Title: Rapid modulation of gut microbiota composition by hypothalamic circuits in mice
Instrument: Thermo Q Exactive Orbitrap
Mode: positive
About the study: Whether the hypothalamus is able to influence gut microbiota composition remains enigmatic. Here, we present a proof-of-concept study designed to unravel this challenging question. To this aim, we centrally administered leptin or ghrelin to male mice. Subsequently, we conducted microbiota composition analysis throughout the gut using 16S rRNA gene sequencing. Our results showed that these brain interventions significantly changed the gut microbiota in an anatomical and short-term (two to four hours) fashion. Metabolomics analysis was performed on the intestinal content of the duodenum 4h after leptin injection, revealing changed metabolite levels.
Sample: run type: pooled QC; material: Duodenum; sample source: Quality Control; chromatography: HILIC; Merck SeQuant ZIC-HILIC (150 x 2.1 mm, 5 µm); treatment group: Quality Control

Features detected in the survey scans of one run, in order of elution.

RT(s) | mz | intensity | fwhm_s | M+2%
629 | 182.030 | 1.3e5 | 41 | -
629 | 155.069 | 1.3e5 | 35 | -
629 | 67.029 | 1.3e5 | 57 | -
629 | 151.058 | 1.2e5 | 29 | -
632 | 156.042 | 1.5e6 | 19 | -
632 | 162.169 | 1.1e6 | 16 | -
632 | 84.081 | 1.1e6 | 16 | -
632 | 276.155 | 4.6e5 | 19 | -
632 | 162.128 | 2.4e5 | 19 | -
632 | 432.245 | 2.4e5 | 10 | -
632 | 83.081 | 2.3e5 | 19 | -
632 | 83.041 | 2.0e5 | 89 | -
632 | 375.187 | 1.8e5 | 13 | -
632 | 184.094 | 1.7e5 | 13 | -
632 | 158.068 | 1.2e5 | 57 | -
632 | 180.102 | 1.1e5 | 48 | -
632 | 204.134 | 8.3e4 | 16 | -
636 | 260.160 | 4.9e5 | 19 | -
636 | 93.045 | 8.3e4 | 32 | -
639 | 303.166 | 5.8e5 | 29 | -
639 | 80.008 | 4.3e5 | 19 | -
639 | 246.145 | 4.2e5 | 13 | -
639 | 232.129 | 3.4e5 | 10 | -
639 | 139.915 | 1.3e5 | 19 | -
639 | 198.854 | 1.3e5 | 16 | -
642 | 79.992 | 1.6e6 | 19 | -
642 | 112.896 | 1.4e6 | 16 | -
642 | 80.987 | 1.3e6 | 19 | -
642 | 284.029 | 9.6e5 | 13 | -
642 | 79.971 | 8.2e5 | 19 | -
642 | 121.016 | 5.4e5 | 16 | -
642 | 162.101 | 5.1e5 | 29 | -
642 | 220.901 | 4.5e5 | 16 | -
642 | 114.893 | 4.5e5 | 16 | -
642 | 79.994 | 4.5e5 | 19 | -
642 | 122.929 | 4.4e5 | 13 | -
642 | 122.928 | 4.1e5 | 13 | -
642 | 280.818 | 4.0e5 | 13 | -
642 | 712.651 | 3.8e5 | 13 | -
642 | 196.857 | 3.1e5 | 13 | -
642 | 140.995 | 2.6e5 | 13 | -
642 | 79.985 | 2.6e5 | 22 | -
642 | 282.816 | 2.5e5 | 13 | -
642 | 190.912 | 2.2e5 | 19 | -
642 | 79.997 | 2.2e5 | 13 | -
642 | 241.998 | 1.6e5 | 13 | -
642 | 154.026 | 1.3e5 | 16 | -
642 | 364.779 | 1.2e5 | 13 | -
642 | 108.057 | 1.1e5 | 51 | -
642 | 440.336 | 1.1e5 | 51 | -
642 | 83.049 | 9.7e4 | 54 | -
642 | 81.968 | 8.3e4 | 13 | -
645 | 79.992 | 1.7e6 | 22 | -
645 | 460.768 | 1.4e6 | 13 | -
645 | 544.729 | 9.6e5 | 16 | -
645 | 80.009 | 9.0e5 | 19 | -
645 | 626.693 | 8.2e5 | 16 | -
645 | 79.993 | 6.9e5 | 19 | -
645 | 628.691 | 5.8e5 | 13 | -
645 | 294.843 | 5.5e5 | 16 | -
645 | 210.882 | 5.1e5 | 16 | -
645 | 126.921 | 4.8e5 | 16 | -
645 | 710.653 | 4.8e5 | 13 | -
645 | 79.986 | 4.3e5 | 22 | -
645 | 79.970 | 4.1e5 | 19 | -
645 | 136.940 | 3.8e5 | 13 | -
645 | 79.994 | 3.7e5 | 19 | -
645 | 168.930 | 3.3e5 | 13 | -
645 | 546.728 | 2.4e5 | 13 | -
645 | 462.766 | 2.4e5 | 13 | -
645 | 304.862 | 1.9e5 | 13 | -
645 | 208.013 | 1.8e5 | 16 | -
645 | 191.982 | 1.8e5 | 13 | -
645 | 274.873 | 1.6e5 | 13 | -
645 | 82.985 | 1.5e5 | 16 | -
645 | 131.049 | 1.1e5 | 41 | -
645 | 107.049 | 8.0e4 | 51 | -
648 | 70.065 | 1.4e6 | 13 | -
648 | 187.108 | 1.3e6 | 13 | -
648 | 111.044 | 8.5e5 | 48 | -
648 | 133.108 | 2.0e5 | 32 | -
648 | 176.128 | 1.3e5 | 19 | -
648 | 79.998 | 1.2e5 | 16 | -
648 | 79.978 | 1.0e5 | 13 | -
651 | 138.091 | 1.7e6 | 35 | -
651 | 74.060 | 8.0e5 | 41 | -
651 | 150.076 | 7.1e5 | 19 | -
651 | 105.074 | 5.6e5 | 22 | -
651 | 319.140 | 1.4e5 | 22 | -
651 | 101.060 | 1.3e5 | 13 | -
651 | 118.053 | 9.1e4 | 22 | -
655 | 128.071 | 1.4e6 | 38 | -
655 | 121.065 | 1.0e6 | 22 | -
655 | 87.044 | 9.1e5 | 25 | -
655 | 86.060 | 6.0e5 | 35 | -
655 | 152.022 | 5.6e5 | 25 | -
655 | 520.508 | 4.9e5 | 79 | -
655 | 147.078 | 4.9e5 | 16 | -
655 | 144.065 | 3.9e5 | 73 | -
655 | 192.102 | 2.5e5 | 44 | -
